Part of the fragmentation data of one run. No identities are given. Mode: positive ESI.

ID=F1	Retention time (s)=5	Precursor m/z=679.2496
ProductMz            RelativeIntensity
365.1350             1.000
337.1027             0.567
366.1385             0.232
338.1070             0.109
367.1426             0.045
149.0551             0.018
233.0746             0.017

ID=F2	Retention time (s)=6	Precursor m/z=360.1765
ProductMz            RelativeIntensity
105.0286             1.000
163.0715             0.508
106.0338             0.132
164.0761             0.054
331.2162             0.051

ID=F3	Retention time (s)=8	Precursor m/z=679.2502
ProductMz            RelativeIntensity
365.1340             1.000
337.1031             0.563
366.1392             0.139
338.1082             0.105
367.1432             0.037

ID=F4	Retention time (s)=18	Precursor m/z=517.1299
ProductMz            RelativeIntensity
337.1017             1.000
338.1045             0.380
365.1039             0.125
247.0270             0.093
335.0946             0.081
339.1070             0.079
177.0037             0.075
215.0318             0.074
336.0977             0.071
229.0339             0.069
203.0827             0.068
217.0100             0.064
231.0106             0.063
195.0254             0.062
207.0152             0.062
237.0213             0.060
233.0567             0.059
189.0126             0.056
204.0384             0.052
89.0533              0.051
133.0398             0.050
277.0185             0.049
205.0246             0.048
186.0507             0.048
235.0298             0.048

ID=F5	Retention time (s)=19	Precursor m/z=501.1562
ProductMz            RelativeIntensity
501.1602             1.000
365.1304             0.243
237.0243             0.104
337.0990             0.089
317.0751             0.083
142.9410             0.075
191.0304             0.074
366.0990             0.072
177.0059             0.069
201.0063             0.068
219.0339             0.068
335.0826             0.067
143.0182             0.064
235.0659             0.059
498.2316             0.057
170.9910             0.055
261.1096             0.052
249.0495             0.051
205.0002             0.050

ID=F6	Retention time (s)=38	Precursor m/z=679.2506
ProductMz            RelativeIntensity
365.1339             1.000
337.1029             0.403
366.1377             0.167
338.1108             0.077
367.1481             0.022
339.1052             0.013
163.0710             0.012
365.0824             0.011
368.1451             0.011

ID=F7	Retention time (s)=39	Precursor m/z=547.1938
ProductMz            RelativeIntensity
337.1030             1.000
338.1082             0.192
233.0761             0.162
339.1100             0.053

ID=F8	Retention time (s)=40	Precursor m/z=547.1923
ProductMz            RelativeIntensity
337.1021             1.000
338.1068             0.214
233.0748             0.120
234.0759             0.034

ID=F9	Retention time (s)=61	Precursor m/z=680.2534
ProductMz            RelativeIntensity
365.1347             1.000
337.1026             0.491
366.1370             0.255
338.1057             0.083
367.1386             0.028
243.0955             0.022
339.1104             0.021
105.0275             0.013
365.2865             0.011
230.1697             0.011

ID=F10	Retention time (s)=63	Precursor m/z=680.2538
ProductMz            RelativeIntensity
365.1338             1.000
337.1026             0.594
366.1375             0.294
338.1068             0.129
365.1942             0.026
368.1411             0.018
367.1384             0.018
572.0123             0.016
339.1081             0.015
243.1054             0.013
243.0911             0.011

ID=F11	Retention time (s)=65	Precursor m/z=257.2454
ProductMz            RelativeIntensity
105.0289             1.000
215.0182             0.325
163.0711             0.310
106.0331             0.281
160.9865             0.150
84.9555              0.139
119.0810             0.128
190.9553             0.119
97.0582              0.112
152.0214             0.100
192.8756             0.094
181.0358             0.093
149.0606             0.091
229.0928             0.085
162.0032             0.084
174.9863             0.084
136.0414             0.082
175.0780             0.080
98.9723              0.066
190.0878             0.063
89.0524              0.062
197.0094             0.062
105.0683             0.061
229.0517             0.060
101.0556             0.059
159.0392             0.058
209.9842             0.057
211.1038             0.055
131.0097             0.055
202.9413             0.054
217.0462             0.054
170.0822             0.053
107.0462             0.053
115.0012             0.053
123.0436             0.053
192.9655             0.052

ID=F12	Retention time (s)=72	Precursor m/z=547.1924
ProductMz            RelativeIntensity
337.1048             1.000
338.1082             0.177
233.0748             0.126
333.3798             0.023
339.1083             0.022
473.0688             0.021
158.0893             0.018
449.0630             0.016
264.9540             0.016
340.7898             0.016
242.9794             0.015
531.0059             0.015
177.0196             0.015
365.1462             0.014
434.4995             0.014
331.2094             0.014
340.4188             0.014
314.9980             0.014
234.0820             0.013
337.2240             0.013
389.0468             0.013
394.8222             0.012

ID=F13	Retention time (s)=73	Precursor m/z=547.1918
ProductMz            RelativeIntensity
337.1018             1.000
338.1079             0.348
233.0734             0.222
234.0801             0.087
149.0551             0.065
449.0049             0.037
462.8088             0.035
339.0990             0.033
181.0315             0.033
350.0426             0.030
235.0892             0.028
296.9880             0.028
183.0976             0.028
337.3024             0.028
379.0399             0.028
212.9363             0.027
485.3093             0.027
150.0563             0.026
267.0111             0.026
483.1949             0.026
272.0143             0.025
412.9900             0.024
233.1124             0.023
338.2575             0.023
430.1200             0.023
298.9344             0.022
411.9202             0.022

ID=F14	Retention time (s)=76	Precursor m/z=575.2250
ProductMz            RelativeIntensity
337.1010             1.000
365.1345             0.731
338.1049             0.383
261.1076             0.369
366.1280             0.164
233.0784             0.146
228.1634             0.087
331.0154             0.081
262.1203             0.073
340.9769             0.069
374.8013             0.069
243.0980             0.065
365.1938             0.065
435.0616             0.061
149.0541             0.059
336.3078             0.055
516.3284             0.055
336.9678             0.054
358.9233             0.052
399.0798             0.052
337.1933             0.051
365.0215             0.048

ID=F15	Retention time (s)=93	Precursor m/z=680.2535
ProductMz            RelativeIntensity
365.1333             1.000
337.1025             0.520
366.1376             0.210
338.1085             0.175
339.1089             0.026
367.1441             0.023
243.0966             0.020
179.0008             0.019
365.2068             0.014
265.0614             0.013
142.9331             0.011
622.2762             0.011
338.1788             0.010
337.2589             0.010

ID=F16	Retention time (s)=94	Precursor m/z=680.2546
ProductMz            RelativeIntensity
365.1344             1.000
337.1021             0.506
366.1378             0.202
338.1060             0.090
339.1041             0.026
367.1427             0.022
365.0818             0.013
453.9769             0.011
638.7397             0.010

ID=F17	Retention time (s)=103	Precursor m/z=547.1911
ProductMz            RelativeIntensity
337.1028             1.000
233.0779             0.228
338.1075             0.183
417.0878             0.038
314.0287             0.038
285.0654             0.036
322.7959             0.035
353.0242             0.035
254.9795             0.026
334.9661             0.026
373.0654             0.024
234.0775             0.023
337.0398             0.022
485.5215             0.022
366.9627             0.022
178.9955             0.021
257.0134             0.021
336.0119             0.021
365.1275             0.019
389.0463             0.019
447.0819             0.019
504.1817             0.019

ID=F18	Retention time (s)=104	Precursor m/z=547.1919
ProductMz            RelativeIntensity
337.1017             1.000
338.1095             0.211
233.0744             0.128
339.1152             0.045
399.0701             0.032
489.3369             0.030
307.8451             0.027
272.9530             0.026
427.0511             0.024
253.0842             0.023
208.9704             0.023
254.0200             0.021
205.0384             0.019
331.2097             0.019
338.0681             0.018
442.9173             0.018
354.4345             0.018

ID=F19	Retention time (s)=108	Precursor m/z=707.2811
ProductMz            RelativeIntensity
365.1358             1.000
366.1365             0.167
365.0756             0.126
633.0496             0.103
243.0900             0.100
337.0995             0.093
298.8818             0.091
599.1086             0.072
475.1078             0.071
669.1178             0.070
338.1012             0.066
448.9044             0.064
486.9540             0.064
183.0944             0.058
251.1182             0.054
657.9703             0.052

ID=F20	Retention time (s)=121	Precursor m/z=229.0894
ProductMz            RelativeIntensity
105.0291             1.000
149.0568             0.268
215.0205             0.244
197.0117             0.081
178.9987             0.078
106.0327             0.059
147.0444             0.052
148.0467             0.046
150.0567             0.040
199.0411             0.040
129.0339             0.036
107.0310             0.031
184.0028             0.030
161.0639             0.029
201.0902             0.029
163.0247             0.026
177.0884             0.024
131.0476             0.023
107.0815             0.022
77.0353              0.022
105.0645             0.022
83.0460              0.019
115.9966             0.019
136.0430             0.019
111.0416             0.019
176.0816             0.019
113.9585             0.018
151.0612             0.018
159.0535             0.018
185.0848             0.018
121.0252             0.018
145.0189             0.017
131.9694             0.017
181.0359             0.017
202.9375             0.016
202.0230             0.016

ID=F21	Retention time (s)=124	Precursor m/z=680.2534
ProductMz            RelativeIntensity
365.1334             1.000
337.1016             0.508
366.1379             0.250
338.1068             0.115
368.1374             0.020
367.1418             0.018
406.9297             0.017
339.1038             0.016
408.9465             0.016
337.1841             0.014
475.0239             0.014
493.5001             0.012
244.0997             0.011
637.1307             0.010

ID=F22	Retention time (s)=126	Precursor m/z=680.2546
ProductMz            RelativeIntensity
365.1339             1.000
337.1028             0.475
366.1404             0.226
338.1059             0.063
367.1362             0.019
183.0979             0.016
405.9538             0.014
205.0799             0.013
366.2254             0.011
243.0950             0.011
244.1019             0.011
427.1937             0.010
430.1165             0.010

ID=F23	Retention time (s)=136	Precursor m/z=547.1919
ProductMz            RelativeIntensity
337.1025             1.000
338.1062             0.199
233.0761             0.129
339.1074             0.049
226.9567             0.040
336.9593             0.032
440.0789             0.031
295.9940             0.028
355.1118             0.026
336.9916             0.025
308.9293             0.024
505.1653             0.024
236.9321             0.024
313.9432             0.024
234.0817             0.023
285.0291             0.023
507.3078             0.023
501.9818             0.021
337.3276             0.020
233.0332             0.020
265.0215             0.019

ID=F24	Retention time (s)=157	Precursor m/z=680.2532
ProductMz            RelativeIntensity
365.1338             1.000
337.1021             0.438
366.1377             0.212
338.1042             0.116
367.1401             0.042
339.1098             0.020
365.0825             0.019
337.1622             0.012
365.2740             0.010

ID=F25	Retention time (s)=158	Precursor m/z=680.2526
ProductMz            RelativeIntensity
365.1347             1.000
337.1017             0.379
366.1360             0.231
338.1073             0.076
367.1339             0.043
365.2204             0.019
339.1094             0.011
365.1910             0.010

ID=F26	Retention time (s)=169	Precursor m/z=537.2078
ProductMz            RelativeIntensity
337.1019             1.000
338.1106             0.180
225.1044             0.142
223.0927             0.087
339.1096             0.073
181.0461             0.063
241.0931             0.059
365.1371             0.056
306.0685             0.044
209.0740             0.044
311.1412             0.039
207.0870             0.037
286.9584             0.037
339.0856             0.035
423.4649             0.034
250.9983             0.032
331.1118             0.031
423.0652             0.031
195.1056             0.030
355.1182             0.030
301.9649             0.030
325.2667             0.030
375.0560             0.029
331.9051             0.027
366.1335             0.027
241.0316             0.027
295.0560             0.027
444.0721             0.027
221.1153             0.026
285.0329             0.026
280.8441             0.025
437.0409             0.025
479.0851             0.025
301.0995             0.023
341.0753             0.023
535.1629             0.022

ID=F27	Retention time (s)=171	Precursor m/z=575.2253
ProductMz            RelativeIntensity
337.1031             1.000
365.1327             0.861
261.1057             0.436
366.1351             0.297
338.1058             0.152
243.0983             0.111
367.1402             0.077
139.0256             0.059
163.0727             0.057
177.0014             0.057
110.9686             0.056
323.0887             0.056
253.0881             0.054
149.0553             0.053
233.0738             0.052
537.1151             0.052
128.0278             0.050
245.1166             0.050
223.0149             0.049
227.0167             0.047
374.1134             0.046
508.2364             0.046
261.0736             0.044
350.3445             0.044
383.0616             0.044
178.0874             0.043
400.8290             0.042
256.9704             0.041
335.1878             0.041
396.9278             0.040
401.1052             0.040
214.9256             0.040
339.1104             0.039
351.0705             0.036
264.1139             0.033

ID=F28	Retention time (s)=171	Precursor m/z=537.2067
ProductMz            RelativeIntensity
337.1024             1.000
225.1079             0.255
338.1055             0.241
365.1325             0.094
185.0750             0.094
224.0931             0.079
223.0926             0.067
315.0135             0.066
301.1035             0.048
357.0024             0.048
376.1210             0.047
318.0746             0.046
154.0563             0.044
133.0881             0.041
339.1277             0.041
442.0972             0.040
325.1385             0.040
337.3119             0.040
106.0496             0.039
178.9930             0.038
164.9172             0.037
370.0342             0.037
226.1106             0.037
361.1324             0.036
479.3356             0.036
253.0686             0.035
350.1272             0.035
339.0225             0.035
367.0642             0.034
177.0487             0.033
287.0803             0.033
357.0963             0.033
265.0893             0.032
356.2131             0.032
153.0080             0.031
207.0986             0.030

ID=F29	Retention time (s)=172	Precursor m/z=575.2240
ProductMz            RelativeIntensity
365.1340             1.000
337.1014             0.684
261.1064             0.232
366.1380             0.159
338.1019             0.120
233.0780             0.075
262.1120             0.075
365.1814             0.074
139.0358             0.064
166.0521             0.053
163.0695             0.049
340.0129             0.047
133.1395             0.045
532.0042             0.044
367.1304             0.043
337.0570             0.042
176.9124             0.042
235.0852             0.042
468.7312             0.041
211.1332             0.041
358.1719             0.038
255.0741             0.038
201.0047             0.036
360.9479             0.035
483.1772             0.035
174.0602             0.034
248.9938             0.032
448.9685             0.032
378.9994             0.031
215.0232             0.031
413.2010             0.031
234.0815             0.029
331.2226             0.029
197.0052             0.028
413.0547             0.027

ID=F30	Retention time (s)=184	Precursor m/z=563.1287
ProductMz            RelativeIntensity
251.1234             1.000
337.1019             0.299
365.1353             0.135
252.1228             0.131
251.0752             0.052
219.0187             0.051
106.0554             0.051
385.0847             0.049
207.0945             0.046
299.1185             0.045
253.1310             0.043
517.1270             0.042
499.2141             0.041
561.1731             0.041
238.1264             0.040
215.0648             0.040
290.0324             0.040
335.1278             0.038
171.9912             0.038
276.0225             0.037
399.1220             0.037
153.0476             0.036
338.1226             0.036
458.5430             0.036
105.0309             0.035
272.0461             0.035
287.0699             0.034
310.9864             0.034
340.0424             0.034
153.0817             0.034
305.0650             0.034
493.0504             0.033
291.0556             0.032
443.1486             0.032
455.9628             0.032
508.9674             0.032

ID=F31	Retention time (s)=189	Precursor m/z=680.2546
ProductMz            RelativeIntensity
365.1345             1.000
337.1025             0.540
366.1356             0.259
338.1052             0.062
367.1438             0.023
339.1077             0.019
365.2517             0.011
337.1745             0.011

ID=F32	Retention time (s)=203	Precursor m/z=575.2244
ProductMz            RelativeIntensity
337.1010             1.000
365.1341             0.979
261.1063             0.430
366.1381             0.290
338.1078             0.179
149.0555             0.131
207.0959             0.102
262.1057             0.094
243.0984             0.093
265.1437             0.078
359.1492             0.065
413.1234             0.065
137.0258             0.062
260.0951             0.061
135.0273             0.061
268.0484             0.059
255.0217             0.055
358.1154             0.054
341.1788             0.054
267.0670             0.051
295.0777             0.051
401.0775             0.047
277.0847             0.046
253.9343             0.045
315.1864             0.045
215.0081             0.045
241.0755             0.045
339.1103             0.044
233.0748             0.043
152.1204             0.042
247.0865             0.042
331.0962             0.042
467.0878             0.042
105.0280             0.041
285.0633             0.040
363.0793             0.040

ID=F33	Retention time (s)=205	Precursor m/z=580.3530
ProductMz            RelativeIntensity
337.1031             1.000
267.1573             0.365
338.1065             0.238
169.0402             0.103
365.1341             0.099
265.1331             0.095
268.1529             0.094
267.1187             0.076
89.0569              0.070
87.0391              0.068
366.1363             0.063
209.1446             0.055
266.1441             0.054
249.1121             0.049
131.0673             0.046
255.1023             0.040
321.0863             0.039
231.0570             0.039
167.0685             0.038
378.2200             0.038
387.1343             0.038
253.1114             0.037
421.0608             0.037
227.0158             0.037
331.2165             0.036
163.0731             0.036
337.0662             0.035
105.0273             0.034
281.1183             0.033
305.0979             0.033
339.0730             0.032
337.1580             0.032
375.0931             0.032
476.1382             0.032
133.0828             0.031
149.0493             0.031

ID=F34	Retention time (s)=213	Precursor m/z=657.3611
ProductMz            RelativeIntensity
657.3634             1.000
340.1072             0.171
655.3527             0.139
338.1043             0.119
337.1031             0.114
255.1208             0.074
163.0785             0.069
434.9271             0.069
452.1074             0.065
175.0373             0.061
295.1230             0.061
235.1711             0.060
278.0757             0.057
654.3318             0.057
599.3480             0.057
387.6619             0.051
157.1220             0.051
261.0684             0.050
594.1731             0.050
267.1595             0.048
416.1602             0.048
386.1068             0.048
487.2196             0.048
345.1479             0.047
209.0763             0.044
338.1795             0.044
393.2048             0.044
575.8576             0.044
383.0754             0.043
339.1158             0.043
400.0818             0.043
417.1096             0.041
366.0653             0.040
507.1264             0.040
591.1938             0.040
508.5379             0.039

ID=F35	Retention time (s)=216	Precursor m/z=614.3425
ProductMz            RelativeIntensity
614.3390             1.000
181.0453             0.465
235.1281             0.200
365.1386             0.188
267.1573             0.180
269.1582             0.155
337.0946             0.152
233.0769             0.109
151.0706             0.107
249.1151             0.086
424.9814             0.078
85.0248              0.076
253.1140             0.076
257.0719             0.075
358.1005             0.075
411.1720             0.074
525.1274             0.073
247.0922             0.071
479.0869             0.071
387.1450             0.068
300.1640             0.066
417.1636             0.066
313.0993             0.066
510.0659             0.065
567.2971             0.064
363.1698             0.063
253.1335             0.061
268.1506             0.061
190.0686             0.060
198.0424             0.060
345.1167             0.060
383.1115             0.060
375.1136             0.059
580.2642             0.058
304.1254             0.057
463.4797             0.057

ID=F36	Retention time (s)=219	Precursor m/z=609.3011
ProductMz            RelativeIntensity
267.1539             1.000
365.1336             0.197
268.1562             0.132
366.1351             0.063
337.1025             0.056
295.1458             0.028
293.1346             0.023
249.1579             0.023
283.1187             0.015
181.0470             0.015
139.0368             0.014
559.5109             0.014
380.1542             0.012
425.2230             0.012
265.1055             0.012
436.0557             0.012
593.2557             0.012
394.9774             0.012
479.1720             0.012
338.1012             0.012
264.0860             0.011
365.1816             0.011
297.1211             0.011
346.0887             0.011
296.1461             0.010
295.0315             0.010
469.0431             0.010
607.2341             0.010
532.6438             0.010

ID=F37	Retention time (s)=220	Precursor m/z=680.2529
ProductMz            RelativeIntensity
365.1338             1.000
337.1021             0.423
366.1361             0.197
338.1063             0.087
181.0447             0.032
367.1393             0.027
243.0981             0.023
137.0559             0.018
365.1890             0.011
339.1037             0.011

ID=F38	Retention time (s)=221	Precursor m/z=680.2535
ProductMz            RelativeIntensity
365.1342             1.000
337.1028             0.456
366.1386             0.174
338.1067             0.109
367.1371             0.035
181.0466             0.035
325.0900             0.020
137.0536             0.012

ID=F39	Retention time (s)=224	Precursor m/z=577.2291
ProductMz            RelativeIntensity
265.1377             1.000
337.1022             0.937
365.1325             0.629
261.1090             0.300
338.1068             0.240
577.2275             0.235
366.1371             0.192
266.1427             0.144
267.1518             0.124
263.1219             0.123
234.0844             0.070
265.0794             0.066
262.1148             0.048
249.0755             0.042
245.1521             0.041
367.1444             0.041
323.2286             0.039
333.1233             0.038
181.0516             0.038
281.0337             0.038
225.1412             0.037
415.1208             0.035
307.0573             0.035
400.1356             0.035
293.1322             0.035
219.1451             0.034
339.1748             0.034
449.8993             0.034
165.0929             0.033
264.1194             0.033
435.0603             0.032
521.2288             0.032
325.0138             0.031
266.1111             0.031
409.0424             0.031
240.0263             0.030

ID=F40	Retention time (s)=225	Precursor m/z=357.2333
ProductMz            RelativeIntensity
163.0724             1.000
105.0303             0.596
355.2804             0.485
215.0208             0.165
117.0700             0.101
339.2253             0.093
147.0690             0.091
105.0947             0.084
185.0535             0.082
243.0815             0.078
277.0657             0.073
191.0849             0.072
216.0080             0.070
341.2518             0.070
227.0607             0.069
207.0957             0.068
125.0513             0.064
115.0360             0.063
204.1454             0.063
161.0244             0.062
262.0626             0.061
132.0767             0.061
194.9932             0.061
298.1934             0.061
203.0629             0.059
105.0622             0.058
199.0297             0.058
287.0843             0.058
337.1700             0.056
219.1079             0.055
77.0276              0.054
314.0386             0.053
215.0535             0.052
140.0442             0.051
285.0999             0.051
123.0762             0.051

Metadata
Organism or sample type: Homo sapiens
Instrument: maXis
Study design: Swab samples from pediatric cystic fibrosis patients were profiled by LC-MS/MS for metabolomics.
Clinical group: pediatric cystic fibrosis
Method: maXis LC-MS/MS
Project: Pediatric CF samples
Tags: Cystic fibrosis, pediatric
Repository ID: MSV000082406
